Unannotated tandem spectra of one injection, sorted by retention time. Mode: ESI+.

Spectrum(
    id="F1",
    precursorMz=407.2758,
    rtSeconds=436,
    Mz=[407.2782, 405.2578, 328.6524, 341.1616, 173.0205, 207.1258, 247.0877, 291.2255, 300.1122, 301.1246, 282.1631, 339.0120, 227.0617, 282.9640, 230.0749, 287.9338, 314.9759, 349.1994],
    intensity=[100.0, 38.5, 9.3, 9.0, 7.6, 7.6, 7.6, 7.6, 7.0, 6.7, 6.5, 6.2, 5.9, 5.9, 5.1, 5.1, 5.1, 5.1]
)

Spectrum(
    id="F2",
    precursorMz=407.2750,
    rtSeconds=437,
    Mz=[407.2788, 405.2615, 152.1084, 188.9981, 362.9325, 328.1191, 217.1626, 189.1255, 325.3189, 130.9994, 169.9639, 252.0929, 255.1081, 358.0540, 361.0917, 175.0857, 282.1088, 315.0771],
    intensity=[100.0, 46.8, 5.8, 5.8, 5.5, 5.3, 5.1, 4.5, 4.5, 4.3, 4.3, 4.3, 4.3, 4.3, 4.3, 3.9, 3.8, 3.8]
)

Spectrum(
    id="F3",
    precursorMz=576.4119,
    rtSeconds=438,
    Mz=[576.4155, 559.3799, 560.3822, 133.0860, 277.2130, 331.2809, 278.2239, 121.0625, 574.3802, 331.1809, 89.0576, 557.3395, 235.1323, 155.0863, 127.0375, 313.2658, 159.1072, 539.1968],
    intensity=[100.0, 42.8, 19.7, 16.0, 14.3, 13.9, 11.6, 10.4, 10.4, 7.7, 7.5, 7.5, 7.3, 6.7, 6.5, 6.5, 6.2, 6.0]
)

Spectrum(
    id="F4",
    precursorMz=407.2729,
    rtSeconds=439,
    Mz=[405.2585, 407.2708, 321.0571, 93.0686, 234.1554, 273.1271, 349.1456, 95.0818, 135.1068, 195.0757, 226.0608, 379.0687, 317.9291, 370.2261, 324.8872, 199.0316, 368.9860, 184.9888],
    intensity=[100.0, 99.7, 12.9, 9.4, 9.1, 8.1, 7.8, 7.5, 7.5, 7.5, 7.5, 6.9, 6.3, 5.6, 4.7, 4.1, 4.1, 3.4]
)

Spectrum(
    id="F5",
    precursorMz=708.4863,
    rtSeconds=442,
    Mz=[708.4946, 691.4587, 233.1801, 253.1507, 133.0832, 177.1107, 347.1453, 119.0838, 287.1362, 274.1781, 145.0960, 393.1666, 283.0871, 350.1629, 89.0586, 332.8961, 443.3832, 555.8898],
    intensity=[100.0, 38.3, 29.9, 22.9, 21.4, 18.9, 18.4, 17.9, 16.9, 15.4, 14.9, 14.9, 13.9, 13.9, 13.4, 13.4, 12.9, 12.9]
)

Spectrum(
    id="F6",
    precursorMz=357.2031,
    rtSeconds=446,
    Mz=[357.2059, 227.1326, 335.7013, 177.0058, 284.2182, 121.0647, 141.1273, 297.9670, 226.9485, 193.1297, 265.1335, 275.2013, 324.9338, 343.0786, 275.9937, 284.1746, 288.9221, 296.2938],
    intensity=[100.0, 13.3, 9.9, 8.3, 8.0, 7.7, 7.4, 6.8, 6.5, 6.2, 6.2, 6.2, 6.2, 6.2, 5.6, 5.6, 5.6, 5.2]
)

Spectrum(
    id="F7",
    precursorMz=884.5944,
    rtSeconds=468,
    Mz=[884.5994, 867.5753, 133.0825, 233.1902, 191.1049, 350.1836, 121.0656, 756.2119, 301.1644, 277.2131, 869.5856, 337.1836, 756.4127, 422.8140, 122.0668, 221.1548, 153.0771, 542.7976],
    intensity=[100.0, 17.5, 13.2, 13.2, 9.6, 9.4, 8.8, 7.9, 7.3, 6.6, 6.6, 6.4, 6.4, 6.2, 6.0, 6.0, 5.6, 5.6]
)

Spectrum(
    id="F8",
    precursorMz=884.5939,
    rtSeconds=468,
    Mz=[884.5938, 89.0603, 801.3221, 206.9292, 321.2482, 133.0833, 150.0723, 297.0176, 415.2338, 90.0589, 271.1502, 604.1266, 149.0942, 881.6523, 424.1495, 574.2227, 837.0438, 119.0449],
    intensity=[100.0, 21.7, 13.0, 11.1, 10.5, 9.9, 9.0, 8.7, 8.7, 8.4, 8.4, 8.4, 8.1, 8.1, 7.8, 7.8, 7.5, 7.2]
)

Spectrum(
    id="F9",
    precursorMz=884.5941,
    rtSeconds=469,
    Mz=[884.5922, 233.1904, 177.1169, 867.5576, 313.2696, 277.2179, 88.0474, 133.0828, 319.2378, 790.7759, 191.1037, 201.1326, 142.0751, 163.0721, 686.3951, 234.1935, 291.1904, 353.2216],
    intensity=[100.0, 38.7, 14.6, 12.4, 11.8, 11.5, 10.7, 10.4, 8.5, 8.2, 8.0, 7.7, 7.4, 7.4, 7.4, 7.1, 7.1, 7.1]
)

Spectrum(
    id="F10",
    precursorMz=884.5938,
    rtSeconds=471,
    Mz=[884.5922, 133.0867, 89.0589, 801.5117, 235.2041, 179.1116, 233.1874, 641.2221, 147.0899, 121.0572, 688.0196, 325.1959, 89.0294, 165.1230, 195.1409, 867.5768, 177.1115, 503.3493],
    intensity=[100.0, 20.0, 14.6, 8.3, 7.7, 7.1, 6.9, 6.9, 6.7, 6.5, 6.0, 5.6, 5.4, 5.4, 5.4, 5.2, 5.0, 5.0]
)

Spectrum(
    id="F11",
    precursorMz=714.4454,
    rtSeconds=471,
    Mz=[714.4464, 710.4795, 199.0958, 235.1942, 155.0639, 375.1935, 420.2375, 153.0862, 236.9659, 463.2546, 331.1673, 623.1302, 693.2382, 645.3759, 497.7740, 641.3609, 202.0836, 222.1462],
    intensity=[100.0, 4.4, 3.8, 3.3, 3.3, 3.1, 2.9, 2.9, 2.1, 2.1, 2.1, 1.9, 1.9, 1.9, 1.8, 1.8, 1.7, 1.6]
)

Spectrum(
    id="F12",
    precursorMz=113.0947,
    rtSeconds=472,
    Mz=[113.0950, 95.0835, 90.9340],
    intensity=[100.0, 23.6, 7.2]
)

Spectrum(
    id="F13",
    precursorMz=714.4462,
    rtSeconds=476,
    Mz=[714.4465, 287.1329, 711.4955, 359.2198, 710.5095, 331.1655, 155.0644, 234.1846, 301.1596, 641.3433, 244.1117, 215.0860, 642.3483, 243.1330, 271.1598, 391.1913, 262.0993, 410.2556],
    intensity=[100.0, 7.0, 6.1, 5.6, 5.3, 4.9, 4.5, 4.5, 4.5, 4.3, 3.8, 3.6, 3.4, 3.2, 3.2, 3.2, 3.1, 3.0]
)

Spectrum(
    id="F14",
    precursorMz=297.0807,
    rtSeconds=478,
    Mz=[283.0302, 266.9964, 225.0385, 281.0454, 268.0001, 284.0314, 265.0149, 227.0189, 207.0298, 279.2427, 266.9660, 249.9848, 210.9999, 226.0540, 281.1628, 180.0016, 270.0205, 191.1394],
    intensity=[100.0, 70.7, 49.5, 34.8, 27.3, 24.2, 22.2, 21.2, 19.7, 19.2, 18.2, 16.2, 15.1, 13.6, 13.6, 13.1, 12.1, 11.6]
)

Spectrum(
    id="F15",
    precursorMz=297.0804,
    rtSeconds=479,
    Mz=[283.0301, 267.0002, 281.0496, 225.0430, 207.0307, 248.9819, 282.0569, 265.0180, 284.0298, 229.0093, 223.0273, 251.0657, 226.0463, 227.0157, 89.0587, 163.0285, 230.9746, 152.8891],
    intensity=[100.0, 55.3, 52.4, 23.3, 23.0, 19.8, 16.6, 16.3, 15.6, 14.7, 14.4, 14.4, 13.4, 12.5, 8.9, 8.0, 8.0, 7.7]
)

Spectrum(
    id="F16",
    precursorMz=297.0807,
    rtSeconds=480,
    Mz=[283.0280, 281.0522, 266.9992, 282.0554, 295.1672, 225.0527, 196.9889, 210.9937, 268.8911, 284.0072, 134.0974, 159.1149, 210.0076, 191.0005, 222.9435, 151.1101, 266.0187, 287.0707],
    intensity=[100.0, 68.7, 47.0, 34.3, 29.1, 27.6, 26.1, 24.6, 24.6, 23.9, 22.4, 20.2, 17.2, 14.2, 14.2, 13.4, 13.4, 13.4]
)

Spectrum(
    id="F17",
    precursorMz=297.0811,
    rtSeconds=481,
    Mz=[266.9951, 183.0793, 295.2224, 270.8981, 283.0284, 248.9874, 251.0877, 275.0424, 295.1591, 145.0981, 243.1636, 251.2391, 176.9371, 275.1599, 208.1757, 248.8743, 284.0303],
    intensity=[100.0, 91.9, 86.5, 81.1, 81.1, 72.9, 70.3, 67.6, 67.6, 62.2, 62.2, 59.5, 56.7, 56.7, 54.1, 54.1, 37.8]
)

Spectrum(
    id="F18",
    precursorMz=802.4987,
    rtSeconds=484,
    Mz=[802.5031, 798.5312, 799.5475, 291.1951, 135.0769, 730.4001, 117.0967, 625.4358, 363.2918, 227.1261, 551.2947, 194.0231, 275.1959, 321.2332, 232.0946, 523.2829, 641.4578, 644.4651],
    intensity=[100.0, 13.1, 6.8, 5.7, 4.8, 4.8, 4.6, 4.6, 4.4, 4.3, 4.3, 4.2, 4.2, 4.2, 3.8, 3.8, 3.8, 3.6]
)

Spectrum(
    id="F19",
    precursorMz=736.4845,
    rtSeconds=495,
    Mz=[736.4795, 121.0668, 277.2135, 233.1891, 303.2297, 321.2446, 147.0770, 133.0860, 275.1919, 278.2233, 89.0572, 293.1542, 322.2406, 87.0379, 176.1127, 733.4318, 131.0723, 359.1653],
    intensity=[100.0, 22.5, 18.8, 16.7, 13.8, 13.0, 12.2, 11.4, 10.6, 9.0, 8.8, 8.2, 8.2, 8.0, 8.0, 8.0, 7.7, 7.7]
)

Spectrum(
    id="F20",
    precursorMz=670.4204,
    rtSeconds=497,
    Mz=[670.4230, 667.4794, 399.1383, 666.4380, 123.0712, 375.2072, 139.0746, 621.2246, 179.1460, 243.1142, 495.2386, 249.1042, 391.2048, 166.9036, 479.1964, 339.0647, 347.1734, 155.0639],
    intensity=[100.0, 5.3, 4.3, 4.0, 3.6, 3.5, 3.4, 3.2, 3.1, 3.0, 3.0, 2.9, 2.9, 2.8, 2.7, 2.5, 2.5, 2.4]
)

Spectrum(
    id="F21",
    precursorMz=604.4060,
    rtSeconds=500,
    Mz=[604.4078, 233.1889, 277.2167, 133.0828, 177.1100, 221.1383, 491.2827, 559.3831, 234.1908, 542.5613, 587.4136, 121.0631, 521.2402, 588.3750, 472.3215, 559.2618, 278.2206, 331.1753],
    intensity=[100.0, 25.3, 15.6, 12.3, 8.6, 6.2, 6.2, 5.2, 4.8, 4.5, 4.4, 3.9, 3.8, 3.8, 3.7, 3.7, 3.5, 3.4]
)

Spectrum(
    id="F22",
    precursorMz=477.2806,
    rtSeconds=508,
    Mz=[477.2768, 474.3488, 475.3498, 475.2787, 133.0988, 467.2847, 221.1038, 105.0404, 210.1195, 84.0814, 278.2321, 372.1271, 467.7939, 348.2221, 155.0983, 348.7210, 89.0575, 345.0737],
    intensity=[100.0, 81.7, 47.4, 22.5, 11.1, 11.1, 10.9, 9.6, 9.4, 7.3, 7.3, 7.3, 7.3, 6.9, 6.7, 6.7, 6.5, 6.5]
)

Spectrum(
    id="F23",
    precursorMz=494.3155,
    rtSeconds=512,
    Mz=[494.3147, 155.0630, 407.1996, 133.0841, 320.1905, 298.9727, 148.8975, 451.2230, 484.2889, 232.0878, 326.0928, 265.1511, 232.1280, 254.1435, 235.1954, 288.9397, 299.1140, 367.1819],
    intensity=[100.0, 7.4, 5.7, 5.0, 4.2, 4.0, 3.7, 3.6, 3.6, 3.4, 3.4, 3.3, 3.2, 3.2, 3.0, 3.0, 3.0, 3.0]
)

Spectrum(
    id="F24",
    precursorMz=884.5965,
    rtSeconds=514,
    Mz=[884.5990, 277.2175, 233.1928, 542.3892, 484.2879, 671.8224, 709.3817, 131.0692, 222.1465, 787.6438, 165.0903, 207.0535, 535.1743, 566.0522, 629.9734, 301.2199, 232.0946, 628.4818],
    intensity=[100.0, 15.3, 14.9, 14.5, 13.3, 12.9, 12.9, 12.5, 12.1, 11.7, 10.9, 10.9, 10.9, 10.9, 10.9, 10.5, 10.1, 9.7]
)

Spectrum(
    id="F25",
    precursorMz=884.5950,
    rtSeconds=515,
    Mz=[884.5950, 277.2122, 233.1874, 133.0804, 282.9511, 191.1085, 211.0946, 140.9872, 792.0826, 325.2120, 193.0879, 286.9817, 309.0971, 490.8744, 606.9831, 135.0800, 175.1041, 189.0862],
    intensity=[100.0, 21.5, 18.5, 13.8, 11.8, 9.1, 9.1, 8.5, 8.2, 7.9, 7.1, 6.8, 6.8, 6.8, 6.8, 6.5, 6.5, 6.5]
)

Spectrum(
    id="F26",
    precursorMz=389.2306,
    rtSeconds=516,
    Mz=[389.2304, 387.2164, 340.8793, 223.0623, 330.1036, 161.0624, 372.2263, 371.2144, 375.2017, 331.0636, 134.0905, 352.3649, 207.0476, 356.0558, 382.0830, 387.2964, 167.0536, 355.2361],
    intensity=[100.0, 67.5, 16.2, 15.8, 12.9, 10.4, 10.4, 10.0, 10.0, 9.6, 9.2, 9.2, 8.3, 7.5, 7.5, 7.5, 7.1, 7.1]
)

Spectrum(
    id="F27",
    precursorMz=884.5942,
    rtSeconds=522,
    Mz=[884.5954, 313.2693, 463.1822, 277.2169, 89.0605, 507.2856, 150.0742, 369.2350, 507.4022, 331.2385, 133.0891, 312.1097, 518.8943, 215.1748, 745.4185, 145.0447, 175.1040, 363.1833],
    intensity=[100.0, 11.7, 10.9, 10.6, 10.1, 9.8, 8.8, 8.0, 8.0, 7.7, 7.4, 7.4, 7.2, 6.9, 6.9, 6.6, 6.6, 6.6]
)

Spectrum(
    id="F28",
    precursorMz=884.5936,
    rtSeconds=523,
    Mz=[884.5914, 277.2154, 89.0599, 233.1795, 177.1066, 547.3849, 768.8074, 471.1349, 342.3195, 179.0686, 147.0639, 867.5571, 107.0705, 443.1621, 473.9794, 163.1130, 217.1340, 230.1490],
    intensity=[100.0, 28.0, 25.1, 13.7, 12.8, 12.5, 12.0, 10.8, 10.2, 9.6, 9.0, 8.5, 8.2, 8.2, 8.2, 7.9, 7.9, 7.9]
)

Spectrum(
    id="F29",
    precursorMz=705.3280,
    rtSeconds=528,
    Mz=[608.2632, 233.1858, 691.4550, 609.2675, 610.2722, 177.1107, 277.2147, 133.0880, 447.2158, 147.0788, 475.2015, 692.4633, 536.2395, 535.2430, 549.2363, 89.0598, 321.2383, 259.2010],
    intensity=[100.0, 45.5, 42.6, 40.0, 31.5, 28.3, 28.3, 23.6, 16.4, 15.6, 14.6, 14.3, 14.1, 13.9, 12.5, 11.9, 11.1, 10.9]
)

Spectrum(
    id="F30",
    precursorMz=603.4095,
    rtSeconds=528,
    Mz=[603.4161, 177.1110, 133.0850, 233.1827, 321.2350, 491.2789, 121.0690, 147.0796, 299.0793, 304.2449, 559.3855, 277.2021, 119.0486, 258.0359, 241.0900, 509.2801, 234.1847, 339.7195],
    intensity=[100.0, 48.6, 32.9, 29.6, 29.6, 21.3, 20.4, 20.4, 18.1, 18.1, 16.7, 15.7, 14.8, 14.8, 13.9, 13.9, 13.4, 13.4]
)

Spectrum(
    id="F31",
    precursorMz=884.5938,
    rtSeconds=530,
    Mz=[884.5950, 89.0562, 277.2105, 867.5641, 259.2047, 233.2006, 333.2351, 217.9949, 550.7390, 868.5595, 177.1159, 121.0649, 798.1945, 149.1366, 845.4824, 147.0781, 150.0612, 193.1240],
    intensity=[100.0, 18.1, 17.1, 15.4, 14.1, 12.0, 11.7, 11.0, 10.7, 10.7, 10.4, 9.7, 9.7, 9.4, 8.7, 8.4, 8.4, 8.4]
)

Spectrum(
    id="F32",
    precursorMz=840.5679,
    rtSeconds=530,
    Mz=[840.5706, 133.0868, 277.2164, 823.5308, 824.5493, 165.0903, 331.1689, 265.1665, 627.6180, 149.0948, 94.0736, 123.0384, 117.0995, 177.1110, 473.0530, 161.1181, 742.4614, 473.2121],
    intensity=[100.0, 10.4, 9.5, 5.9, 5.7, 4.4, 4.3, 3.7, 3.6, 3.5, 3.4, 3.4, 3.1, 3.1, 3.1, 3.0, 3.0, 2.9]
)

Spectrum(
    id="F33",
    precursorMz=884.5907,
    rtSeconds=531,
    Mz=[884.5940, 261.2200, 133.0885, 846.4524, 774.8817, 313.2702, 277.2152, 632.8027, 504.3214, 165.0867, 779.0068, 349.1708, 372.9520, 89.0650, 233.1944, 234.1909, 472.8376, 275.0245],
    intensity=[100.0, 14.7, 12.4, 10.9, 10.3, 10.1, 9.5, 9.5, 8.6, 8.3, 8.3, 8.0, 7.8, 7.5, 7.5, 7.5, 7.5, 6.9]
)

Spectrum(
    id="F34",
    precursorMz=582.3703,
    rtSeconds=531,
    Mz=[582.3679, 535.2703, 536.2744, 579.3995, 537.2850, 448.2327, 433.2083, 509.2627, 579.2562, 474.2453, 434.1971, 524.3704, 232.0878, 348.2310, 447.2178, 210.1189, 243.1186, 331.1897],
    intensity=[100.0, 49.9, 15.4, 6.2, 5.3, 4.7, 4.4, 4.0, 3.8, 3.7, 3.6, 3.6, 3.5, 3.5, 3.5, 3.4, 3.4, 3.4]
)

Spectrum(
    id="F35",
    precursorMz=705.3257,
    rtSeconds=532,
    Mz=[608.2639, 609.2656, 691.4578, 535.2355, 133.0842, 277.2151, 233.1864, 475.2123, 89.0591, 177.1074, 610.3006, 476.2176, 610.2595, 550.2523, 536.2328, 692.4502, 234.1901, 447.2185],
    intensity=[100.0, 46.6, 27.0, 23.2, 22.3, 22.1, 21.3, 19.5, 14.5, 11.8, 9.8, 9.2, 9.0, 7.7, 7.2, 7.1, 6.9, 6.6]
)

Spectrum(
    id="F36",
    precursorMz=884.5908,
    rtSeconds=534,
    Mz=[884.5941, 133.0834, 277.2035, 95.0862, 89.0593, 117.0744, 177.1153, 233.1881, 191.9561, 717.3944, 121.0653, 530.2077, 821.0731, 90.0612, 531.2578, 399.3030, 773.3875, 87.0462],
    intensity=[100.0, 19.0, 13.4, 12.8, 12.1, 11.5, 11.1, 10.8, 10.5, 10.5, 9.8, 8.5, 8.5, 7.9, 7.9, 7.2, 7.2, 6.9]
)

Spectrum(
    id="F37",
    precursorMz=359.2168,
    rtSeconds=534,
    Mz=[336.1451, 165.0969, 303.2332, 289.1358, 273.9868, 285.1533, 193.0578, 327.1067, 357.1921, 228.1246, 338.1859, 344.2102, 227.1282],
    intensity=[100.0, 78.9, 60.5, 57.9, 55.2, 52.6, 47.3, 47.3, 47.3, 44.7, 42.1, 39.5, 36.8]
)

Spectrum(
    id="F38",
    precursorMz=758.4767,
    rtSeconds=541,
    Mz=[758.4736, 685.3732, 755.5280, 419.2351, 246.1107, 335.2440, 754.5214, 435.2130, 199.0790, 155.0682, 507.2830, 243.1219, 109.0878, 277.2176, 391.1387, 227.1248, 278.2192, 362.2590],
    intensity=[100.0, 8.5, 7.7, 7.6, 7.1, 6.5, 6.2, 5.6, 5.4, 5.3, 5.3, 5.0, 4.9, 4.9, 4.9, 4.7, 4.6, 4.6]
)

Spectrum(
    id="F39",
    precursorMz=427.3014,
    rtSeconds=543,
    Mz=[315.1772, 133.0841, 177.1066, 427.2951, 315.2250, 121.0615, 139.1484, 233.1872, 378.6947, 335.1781, 169.1226, 262.1302, 165.0916, 228.9575, 326.2097, 317.9721, 365.1721, 222.1323],
    intensity=[100.0, 36.4, 24.2, 21.2, 19.2, 18.7, 18.2, 17.7, 16.7, 15.7, 14.6, 14.6, 13.6, 13.6, 13.6, 13.1, 12.6, 12.1]
)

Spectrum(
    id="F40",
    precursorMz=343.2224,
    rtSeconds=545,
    Mz=[343.2203, 327.2003, 182.0691, 133.0820, 194.9475, 321.1285, 211.9917, 277.0948, 240.1074, 329.9296],
    intensity=[100.0, 17.2, 14.6, 11.1, 11.1, 10.1, 9.1, 8.1, 6.6, 5.6]
)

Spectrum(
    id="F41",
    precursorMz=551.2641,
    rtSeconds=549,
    Mz=[551.2639, 549.2509, 533.2596, 435.2113, 421.2098, 493.2247, 463.2099, 534.2533, 449.2260, 473.2414, 406.2035, 445.2028, 420.2336, 433.1723, 432.2246, 450.2487, 478.2603, 379.1988],
    intensity=[100.0, 14.4, 7.9, 7.2, 5.8, 5.4, 5.2, 5.2, 4.7, 4.5, 3.8, 3.4, 3.3, 3.2, 3.1, 2.7, 2.7, 2.6]
)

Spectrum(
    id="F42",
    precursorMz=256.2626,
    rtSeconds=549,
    Mz=[256.2590, 223.0342, 123.0355, 241.1336, 251.0906, 134.0875, 91.0384],
    intensity=[100.0, 15.0, 13.1, 9.8, 9.3, 7.5, 5.1]
)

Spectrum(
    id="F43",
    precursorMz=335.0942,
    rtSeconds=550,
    Mz=[335.0954, 227.0380, 226.0461, 91.0538, 169.0201, 306.9679, 210.9342, 234.9557, 224.0506, 243.0415, 244.0941, 135.0278, 163.0634],
    intensity=[100.0, 10.0, 9.4, 8.0, 8.0, 7.7, 6.6, 6.6, 6.3, 6.0, 6.0, 5.7, 4.6]
)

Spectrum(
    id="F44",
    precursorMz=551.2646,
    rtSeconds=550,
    Mz=[549.2488, 551.2631, 421.2352, 522.2529, 533.2587, 494.2695, 460.2246, 521.2599, 493.2610, 523.2572, 392.1949, 433.2012, 445.1996, 425.1858, 422.2344, 461.2352, 447.2293, 406.2041],
    intensity=[100.0, 53.2, 9.9, 9.2, 6.9, 6.5, 6.4, 6.0, 5.9, 5.8, 4.6, 4.6, 4.2, 3.9, 3.7, 3.7, 3.6, 3.4]
)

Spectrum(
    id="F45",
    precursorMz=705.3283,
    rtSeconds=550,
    Mz=[133.0838, 608.2655, 609.2672, 691.4608, 277.2137, 233.1875, 177.1107, 147.0804, 475.2032, 234.1926, 121.0650, 447.2125, 135.0718, 535.2295, 278.2115, 270.1250, 321.2391, 702.4691],
    intensity=[100.0, 99.2, 95.8, 91.3, 68.2, 53.7, 40.9, 36.4, 32.6, 29.8, 27.7, 24.0, 19.8, 19.4, 19.0, 17.4, 16.9, 16.9]
)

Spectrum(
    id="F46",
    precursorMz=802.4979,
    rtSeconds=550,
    Mz=[802.5000, 798.5466, 463.2478, 799.5605, 257.1421, 568.3008, 567.3051, 343.1966, 407.1525, 134.0866, 222.0681, 374.9592, 729.4008, 523.2671, 287.1464, 375.1884, 447.4899, 328.2024],
    intensity=[100.0, 11.5, 6.7, 6.7, 5.8, 5.8, 5.3, 4.6, 4.3, 4.2, 4.2, 4.2, 4.2, 4.1, 3.9, 3.8, 3.8, 3.7]
)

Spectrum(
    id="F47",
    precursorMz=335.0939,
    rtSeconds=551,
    Mz=[335.0946, 223.0647, 151.0981, 225.0669, 208.0327, 229.0222, 248.9435, 331.2188, 299.0455, 224.0642, 301.0270, 227.0396],
    intensity=[100.0, 13.9, 10.1, 10.1, 9.8, 7.7, 7.7, 7.7, 7.0, 6.6, 6.6, 6.3]
)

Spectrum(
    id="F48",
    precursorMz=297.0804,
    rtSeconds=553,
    Mz=[225.0411, 283.0291, 252.0419, 251.0427, 281.0457, 266.9912, 265.0334, 267.0131, 228.9996, 227.0347, 284.0329, 226.0410, 133.0111, 284.0574, 253.0223, 81.0749, 149.0447, 283.0759],
    intensity=[100.0, 92.7, 88.6, 70.8, 57.7, 56.9, 35.0, 35.0, 32.5, 31.7, 26.8, 23.6, 21.9, 19.5, 18.7, 17.9, 17.9, 17.9]
)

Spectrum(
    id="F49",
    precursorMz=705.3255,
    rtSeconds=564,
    Mz=[608.2627, 609.2666, 233.1852, 535.2310, 475.2107, 691.4711, 133.0842, 89.0600, 476.2229, 277.2146, 610.2708, 447.2169, 536.2431, 607.2614, 177.1098, 147.0789, 417.1628, 477.2245],
    intensity=[100.0, 43.9, 19.5, 18.0, 14.9, 14.1, 12.0, 10.8, 10.5, 10.3, 9.2, 7.0, 6.3, 6.1, 5.8, 4.6, 4.6, 4.1]
)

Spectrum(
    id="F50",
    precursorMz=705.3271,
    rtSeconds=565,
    Mz=[608.2616, 609.2639, 89.0591, 691.4636, 233.1882, 133.0847, 277.2100, 475.2117, 692.4647, 549.2460, 447.2192, 177.1111, 234.1890, 535.2373, 536.2313, 147.0801, 537.2453, 476.2072],
    intensity=[100.0, 43.7, 33.8, 31.0, 24.0, 18.1, 16.7, 15.3, 11.7, 11.6, 10.9, 8.6, 8.6, 7.7, 7.7, 7.5, 7.5, 6.2]
)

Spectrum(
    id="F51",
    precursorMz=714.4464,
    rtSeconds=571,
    Mz=[714.4504, 622.2808, 463.2535, 216.0979, 199.0901, 375.1934, 479.2388, 693.4476, 234.1979, 435.2248, 642.3256, 710.4902, 712.5335, 279.1674, 495.0015, 188.0708, 201.0724, 218.0962],
    intensity=[100.0, 8.0, 5.4, 4.1, 4.0, 4.0, 4.0, 4.0, 3.9, 3.7, 3.5, 3.5, 3.5, 3.3, 3.3, 3.1, 3.0, 3.0]
)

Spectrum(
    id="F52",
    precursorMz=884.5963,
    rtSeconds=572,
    Mz=[884.5952, 233.1873, 277.2177, 147.0769, 89.0566, 867.5804, 221.1279, 868.5676, 869.5948, 234.1879, 165.0898, 843.9874, 479.9134, 631.3999, 545.4167, 881.5464, 533.3253, 335.9019],
    intensity=[100.0, 20.2, 12.1, 11.9, 11.7, 11.7, 10.4, 10.0, 9.4, 9.1, 7.9, 6.6, 6.2, 6.2, 6.0, 5.7, 5.3, 5.1]
)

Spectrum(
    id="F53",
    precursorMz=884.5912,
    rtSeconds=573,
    Mz=[884.5950, 121.0669, 303.2350, 281.1725, 867.5700, 179.1299, 87.0424, 345.0887, 838.2838, 235.0137, 545.4149, 508.9302, 105.0419, 222.8802, 233.1959, 496.7609, 882.5303, 776.4245],
    intensity=[100.0, 15.1, 11.7, 11.1, 11.1, 10.2, 8.9, 8.9, 8.9, 8.6, 8.6, 8.3, 8.0, 7.7, 7.7, 7.7, 7.7, 7.4]
)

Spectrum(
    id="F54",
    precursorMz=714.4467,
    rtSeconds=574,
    Mz=[714.4485, 171.0616, 479.2440, 133.0868, 246.1031, 287.1436, 271.1478, 89.0577, 278.2047, 711.1475, 255.1499, 209.0841, 141.0519, 203.0523, 232.0863, 267.1563, 119.0834, 188.0636],
    intensity=[100.0, 7.8, 6.2, 5.0, 4.2, 3.9, 3.8, 3.6, 3.6, 3.6, 3.5, 3.4, 3.3, 3.3, 3.3, 3.3, 3.0, 3.0]
)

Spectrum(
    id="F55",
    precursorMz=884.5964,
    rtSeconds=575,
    Mz=[884.5922, 277.2160, 133.0831, 233.1880, 327.2018, 115.0633, 117.0898, 147.0787, 177.1279, 122.0663, 165.0896, 431.2273, 868.9435, 465.2407, 119.1003, 135.1148, 281.1036, 363.2416],
    intensity=[100.0, 19.1, 18.1, 15.3, 10.9, 10.6, 10.6, 9.7, 8.8, 8.4, 8.4, 8.1, 8.1, 7.8, 7.5, 7.2, 7.2, 7.2]
)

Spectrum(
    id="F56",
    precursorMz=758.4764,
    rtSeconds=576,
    Mz=[758.4761, 754.5206, 755.5250, 275.1323, 685.3738, 738.5002, 331.1715, 171.0623, 391.1853, 259.1125, 463.2484, 507.2771, 271.1464, 279.2383, 283.0287, 756.4033, 204.9227, 276.1207],
    intensity=[100.0, 10.0, 5.8, 5.1, 4.8, 4.7, 4.5, 4.4, 4.2, 4.0, 3.8, 3.8, 3.5, 3.5, 3.4, 3.2, 3.0, 3.0]
)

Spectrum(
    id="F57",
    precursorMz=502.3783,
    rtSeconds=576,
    Mz=[502.3777, 500.3035, 500.7940, 87.0422, 199.1538, 487.2633, 498.1918, 133.0824, 491.2871, 354.8680, 191.0972, 234.1998, 135.0794, 247.1318, 333.1924, 147.0533, 443.1982, 493.2112],
    intensity=[100.0, 57.2, 20.4, 17.2, 16.4, 12.0, 11.6, 11.2, 10.8, 10.0, 9.6, 9.6, 8.4, 8.4, 8.0, 7.6, 7.6, 7.6]
)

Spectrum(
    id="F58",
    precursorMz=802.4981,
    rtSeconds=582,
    Mz=[802.4976, 798.5507, 243.1188, 463.2469, 799.5505, 567.2926, 419.2184, 287.1563, 507.2777, 279.2026, 779.6010, 435.2156, 479.2495, 325.2214, 218.0735, 375.2033, 202.0868, 268.0189],
    intensity=[100.0, 21.3, 11.6, 8.5, 8.2, 5.3, 5.2, 5.0, 5.0, 4.8, 4.7, 4.1, 4.1, 4.0, 3.6, 3.5, 3.4, 3.1]
)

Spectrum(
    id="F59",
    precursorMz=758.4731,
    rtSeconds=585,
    Mz=[758.4748, 754.5300, 523.2701, 755.5205, 331.1705, 246.0992, 232.0857, 737.4946, 199.0953, 233.1888, 202.0492, 756.5331, 645.3444, 184.1091, 259.1136, 134.0914, 199.0609, 134.1216],
    intensity=[100.0, 7.9, 5.6, 4.3, 3.9, 3.5, 3.3, 3.1, 3.0, 2.9, 2.9, 2.9, 2.7, 2.6, 2.6, 2.5, 2.5, 2.1]
)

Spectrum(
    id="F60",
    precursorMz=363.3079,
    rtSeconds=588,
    Mz=[361.2317, 127.1098, 248.1045, 85.0584, 96.0850, 207.9299, 223.8764, 251.0764, 359.6937, 161.0988, 80.9473, 129.1078, 361.1891, 177.1140, 157.0647, 294.9686],
    intensity=[100.0, 19.4, 7.3, 6.3, 6.3, 6.3, 6.0, 6.0, 6.0, 5.8, 5.5, 5.2, 5.0, 4.4, 3.7, 3.1]
)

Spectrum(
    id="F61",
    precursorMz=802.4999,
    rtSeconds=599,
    Mz=[802.4983, 798.5479, 799.5334, 199.0906, 729.3962, 669.4494, 435.2243, 113.0607, 177.1245, 243.1168, 539.2922, 315.1845, 140.9879, 743.0918, 291.1943, 216.1018, 320.8830, 333.0239],
    intensity=[100.0, 11.8, 5.3, 5.1, 4.0, 3.9, 3.8, 3.7, 3.7, 3.5, 3.5, 3.4, 3.3, 3.3, 3.2, 3.1, 3.0, 3.0]
)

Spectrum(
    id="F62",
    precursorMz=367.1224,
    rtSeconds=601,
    Mz=[299.0605, 284.0288, 283.0361, 300.0546, 287.0027, 85.0904, 301.0532, 121.0603, 272.0214, 304.0726, 349.3441, 191.9906, 281.0618, 365.2075, 191.0054, 343.6936, 365.1373, 323.0640],
    intensity=[100.0, 22.4, 22.0, 21.1, 20.2, 16.1, 15.7, 13.0, 12.6, 12.6, 12.1, 10.8, 10.8, 10.8, 10.3, 10.3, 10.3, 9.9]
)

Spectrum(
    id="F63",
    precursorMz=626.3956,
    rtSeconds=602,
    Mz=[626.3931, 623.2896, 624.2920, 550.2593, 127.0390, 531.2538, 624.2375, 606.2762, 461.2085, 605.2844, 391.1914, 475.2108, 445.2094, 549.2434, 623.4418, 487.2448, 215.0834, 515.2445],
    intensity=[100.0, 43.8, 15.7, 9.4, 5.6, 5.3, 5.1, 4.4, 4.3, 3.8, 3.5, 3.5, 3.3, 3.3, 3.3, 3.2, 3.1, 3.1]
)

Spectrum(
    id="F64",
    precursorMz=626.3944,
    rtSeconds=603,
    Mz=[626.3943, 623.2826, 624.2884, 531.2313, 477.2247, 551.2648, 461.2250, 553.2975, 605.2852, 476.2208, 485.2185, 623.4408, 475.2229, 489.2191, 549.2525, 606.2837, 559.2273, 624.4422],
    intensity=[100.0, 72.1, 32.3, 8.3, 7.2, 5.8, 5.4, 5.4, 5.3, 4.6, 3.5, 3.4, 3.3, 3.1, 3.1, 3.0, 2.9, 2.8]
)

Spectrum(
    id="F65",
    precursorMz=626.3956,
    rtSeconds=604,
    Mz=[626.3942, 623.2885, 624.2849, 605.2742, 259.1173, 606.2820, 531.2318, 462.2029, 375.1957, 155.0712, 503.2385, 476.2104, 188.0599, 485.2278, 559.2317, 549.2456, 215.0908, 461.2004],
    intensity=[100.0, 46.4, 16.8, 5.8, 5.5, 4.6, 4.5, 4.4, 4.0, 3.3, 3.1, 3.1, 2.9, 2.9, 2.9, 2.7, 2.6, 2.6]
)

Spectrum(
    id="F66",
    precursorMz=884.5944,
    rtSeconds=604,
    Mz=[884.6003, 277.2151, 211.1273, 233.1867, 147.0808, 107.0649, 627.6931, 729.1324, 87.0447, 529.3305, 548.3065, 233.1512, 286.9779, 332.1731, 177.1109, 868.5637, 221.1359, 90.0647],
    intensity=[100.0, 12.2, 10.3, 9.9, 9.0, 8.0, 7.6, 7.6, 7.1, 7.1, 6.9, 6.7, 6.7, 6.7, 6.4, 6.4, 6.0, 5.7]
)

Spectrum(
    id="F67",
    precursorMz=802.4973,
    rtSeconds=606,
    Mz=[802.5008, 798.5474, 331.2134, 799.4667, 171.0595, 479.2491, 799.5514, 178.1022, 233.1883, 781.5128, 89.0597, 243.1202, 215.0950, 289.1621, 177.1109, 671.3611, 370.1240, 518.0136],
    intensity=[100.0, 24.1, 9.0, 7.7, 5.8, 5.8, 5.2, 4.6, 4.5, 4.4, 4.0, 4.0, 3.9, 3.9, 3.6, 3.6, 3.5, 3.5]
)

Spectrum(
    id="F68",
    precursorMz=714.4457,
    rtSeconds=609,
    Mz=[714.4483, 711.5032, 391.1877, 710.4974, 171.0618, 641.3502, 243.1168, 232.0919, 419.2206, 690.7681, 479.2447, 259.1154, 271.1483, 273.1371, 199.0944, 287.1467, 331.1550, 711.3953],
    intensity=[100.0, 5.1, 4.6, 4.4, 3.9, 3.8, 3.4, 3.2, 2.9, 2.8, 2.6, 2.5, 2.5, 2.5, 2.2, 2.2, 2.2, 2.2]
)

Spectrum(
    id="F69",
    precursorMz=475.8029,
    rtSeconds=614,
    Mz=[133.0828, 89.0583, 177.1117, 375.2032, 459.2840, 165.0867, 277.2108, 144.0795, 221.1328, 147.0742, 166.0688, 230.1516, 134.1036, 437.2312, 130.0835, 389.7152, 292.1585, 314.8037],
    intensity=[100.0, 83.9, 63.2, 34.8, 25.2, 24.5, 23.9, 23.2, 23.2, 22.6, 22.6, 22.6, 20.6, 20.6, 19.4, 19.4, 18.7, 18.7]
)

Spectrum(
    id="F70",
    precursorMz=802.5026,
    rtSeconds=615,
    Mz=[802.5024, 798.5289, 463.2518, 246.1088, 799.5468, 271.1563, 523.2788, 218.0784, 287.1425, 568.3301, 391.2132, 800.4517, 369.2423, 800.5397, 512.1366, 266.1466, 730.4349, 121.0694],
    intensity=[100.0, 11.5, 8.1, 5.9, 5.8, 5.1, 4.9, 4.6, 4.6, 4.4, 4.0, 4.0, 3.9, 3.9, 3.7, 3.5, 3.5, 3.4]
)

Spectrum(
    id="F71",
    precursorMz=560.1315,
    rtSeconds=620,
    Mz=[560.1308, 374.0934, 225.0559, 357.0698, 373.0966, 133.0839, 227.0392, 223.0600, 358.0683, 375.1014, 301.0623, 277.2173, 226.0433, 287.0051, 321.2387, 285.0143, 375.0794, 372.0958],
    intensity=[100.0, 13.1, 11.8, 11.2, 10.1, 9.2, 9.0, 8.3, 6.9, 5.8, 5.5, 5.3, 3.9, 3.8, 3.8, 3.7, 3.4, 3.2]
)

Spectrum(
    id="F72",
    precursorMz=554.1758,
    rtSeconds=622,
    Mz=[371.1008, 223.0634, 355.0675, 225.0421, 299.0597, 372.1014, 373.0987, 356.0664, 551.3173, 226.0390, 285.0092, 268.9760, 298.0848, 224.0673, 357.0638, 297.0771, 287.0167, 301.0738],
    intensity=[100.0, 88.3, 72.2, 66.4, 59.5, 45.6, 43.4, 25.6, 15.6, 15.3, 15.3, 14.1, 13.7, 12.3, 12.3, 11.8, 10.6, 10.5]
)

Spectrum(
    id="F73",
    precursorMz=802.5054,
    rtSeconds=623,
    Mz=[802.4946, 798.5425, 243.1163, 551.2999, 199.0943, 375.1956, 287.1440, 391.1854, 227.1229, 479.2431, 133.0822, 147.0742, 727.4890, 196.1121, 463.2587, 121.0450, 540.6676, 781.5545],
    intensity=[100.0, 12.9, 7.7, 5.9, 5.5, 5.0, 3.9, 3.8, 3.5, 3.3, 3.0, 3.0, 2.8, 2.7, 2.7, 2.6, 2.6, 2.6]
)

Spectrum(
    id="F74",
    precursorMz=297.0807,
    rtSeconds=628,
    Mz=[283.0303, 281.0510, 266.9963, 225.0413, 284.0300, 297.0798, 209.0117, 227.0409, 248.9859, 265.0215, 207.0321, 269.0026, 223.0283, 285.0098, 226.0438, 230.8952, 176.0218, 228.0211],
    intensity=[100.0, 82.0, 65.3, 54.6, 39.1, 34.4, 23.7, 23.7, 23.3, 20.8, 18.6, 16.1, 12.9, 12.6, 10.1, 9.8, 9.5, 9.5]
)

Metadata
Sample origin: Citrus sinensis
Instrument: maXis 4G
Extract: ethanol (100%)
Material: leaf
Project: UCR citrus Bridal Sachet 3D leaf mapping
